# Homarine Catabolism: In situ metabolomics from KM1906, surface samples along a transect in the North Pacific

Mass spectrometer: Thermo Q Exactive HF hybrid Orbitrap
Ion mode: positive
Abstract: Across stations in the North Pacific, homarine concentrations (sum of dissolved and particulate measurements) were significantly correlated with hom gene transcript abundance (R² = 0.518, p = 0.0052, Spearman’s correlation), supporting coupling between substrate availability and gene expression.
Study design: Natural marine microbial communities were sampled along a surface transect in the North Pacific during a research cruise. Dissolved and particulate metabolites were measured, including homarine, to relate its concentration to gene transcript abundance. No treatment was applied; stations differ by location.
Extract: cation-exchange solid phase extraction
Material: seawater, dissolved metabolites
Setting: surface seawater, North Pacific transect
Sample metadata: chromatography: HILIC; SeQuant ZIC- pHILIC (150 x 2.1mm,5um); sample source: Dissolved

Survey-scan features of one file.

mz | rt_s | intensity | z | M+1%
188.128 | 1096 | 1.9e4 | - | -
399.846 | 1096 | 1.6e4 | - | -
367.094 | 1097 | 1.5e4 | - | -
86.097 | 1098 | 2.4e4 | - | -
70.041 | 1098 | 2.4e4 | - | -
136.062 | 1098 | 2.2e4 | - | -
96.056 | 1099 | 4.9e4 | - | -
420.832 | 1099 | 2.5e4 | - | -
97.051 | 1099 | 2.3e4 | - | -
462.854 | 1099 | 1.8e4 | - | -
484.836 | 1099 | 1.7e4 | - | -
107.061 | 1099 | 1.7e4 | - | -
393.958 | 1099 | 1.5e4 | - | -
365.931 | 1099 | 1.5e4 | - | -
386.818 | 1100 | 7.7e4 | - | -
408.800 | 1100 | 3.8e4 | - | -
392.960 | 1100 | 3.0e4 | - | -
106.065 | 1100 | 2.0e4 | - | -
339.903 | 1100 | 1.8e4 | - | -
518.901 | 1100 | 1.7e4 | - | -
464.796 | 1100 | 1.5e4 | - | -
141.983 | 1100 | 1.5e4 | - | -
77.039 | 1102 | 3.7e4 | - | -
60.058 | 1102 | 1.8e4 | - | -
229.199 | 1102 | 1.8e4 | - | -
415.877 | 1102 | 1.7e4 | - | -
181.122 | 1103 | 4.9e4 | - | -
442.814 | 1103 | 2.7e4 | - | -
213.160 | 1103 | 1.8e4 | - | -
228.105 | 1103 | 1.8e4 | - | -
582.839 | 1103 | 1.7e4 | - | -
84.045 | 1103 | 1.5e4 | - | -
457.879 | 1103 | 2.9e4 | - | -
398.913 | 1103 | 2.3e4 | - | -
387.912 | 1103 | 2.2e4 | - | -
227.463 | 1103 | 1.7e4 | - | -
124.041 | 1105 | 2.0e4 | - | -
84.058 | 1105 | 1.5e4 | - | -
384.403 | 1105 | 1.5e4 | - | -
323.910 | 1106 | 1.6e4 | - | -
136.076 | 1106 | 1.6e4 | - | -
381.880 | 1107 | 1.7e4 | - | -
195.122 | 1107 | 1.6e4 | - | -
249.185 | 1108 | 1.7e4 | - | -
552.871 | 1111 | 2.4e4 | - | -
473.897 | 1111 | 2.3e4 | - | -
357.973 | 1116 | 1.5e4 | - | -
90.055 | 1116 | 1.5e4 | - | -
218.984 | 1117 | 2.3e4 | - | -
295.973 | 1117 | 1.9e4 | - | -
93.045 | 1117 | 1.6e4 | - | -
82.053 | 1117 | 1.5e4 | - | -
175.119 | 1119 | 3.9e4 | - | -
506.853 | 1120 | 2.1e4 | - | -
522.872 | 1120 | 2.0e4 | - | -
379.901 | 1120 | 1.5e4 | - | -
124.041 | 1121 | 2.0e4 | - | -
480.857 | 1123 | 1.8e4 | - | -
500.890 | 1123 | 1.7e4 | - | -
421.873 | 1126 | 1.5e4 | - | -
423.869 | 1128 | 1.6e4 | - | -
175.054 | 1130 | 1.8e4 | - | -
240.142 | 1132 | 1.8e4 | - | -
397.916 | 1134 | 3.7e4 | - | -
97.051 | 1134 | 1.7e4 | - | -
211.062 | 1134 | 1.5e4 | - | -
404.859 | 1135 | 1.6e4 | - | -
154.086 | 1135 | 1.6e4 | - | -
140.082 | 1136 | 2.8e4 | - | -
360.906 | 1136 | 1.6e4 | - | -
107.061 | 1136 | 1.5e4 | - | -
144.081 | 1136 | 1.4e4 | - | -
476.891 | 1137 | 1.6e4 | - | -
121.101 | 1137 | 1.5e4 | - | -
440.906 | 1137 | 1.9e4 | - | -
123.081 | 1137 | 1.7e4 | - | -
384.403 | 1137 | 1.5e4 | - | -
106.065 | 1137 | 1.5e4 | - | -
218.895 | 1139 | 2.1e4 | - | -
477.869 | 1139 | 1.7e4 | - | -
128.107 | 1141 | 1.9e4 | - | -
188.128 | 1142 | 2.1e4 | - | -
383.877 | 1142 | 1.7e4 | - | -
86.097 | 1143 | 1.8e4 | - | -
104.107 | 1144 | 1.6e4 | - | -
362.929 | 1145 | 2.0e4 | - | -
353.906 | 1145 | 1.6e4 | - | -
280.984 | 1145 | 1.6e4 | - | -
438.843 | 1145 | 1.5e4 | - | -
107.967 | 1146 | 1.7e4 | - | -
109.076 | 1146 | 1.6e4 | - | -
139.075 | 1147 | 1.7e4 | - | -
198.001 | 1149 | 1.7e4 | - | -
84.058 | 1149 | 1.6e4 | - | -
77.039 | 1150 | 2.9e4 | - | -
338.870 | 1150 | 2.1e4 | - | -
456.883 | 1152 | 2.0e4 | - | -
184.920 | 1153 | 1.7e4 | - | -
380.897 | 1153 | 1.6e4 | - | -
227.462 | 1153 | 1.6e4 | - | -
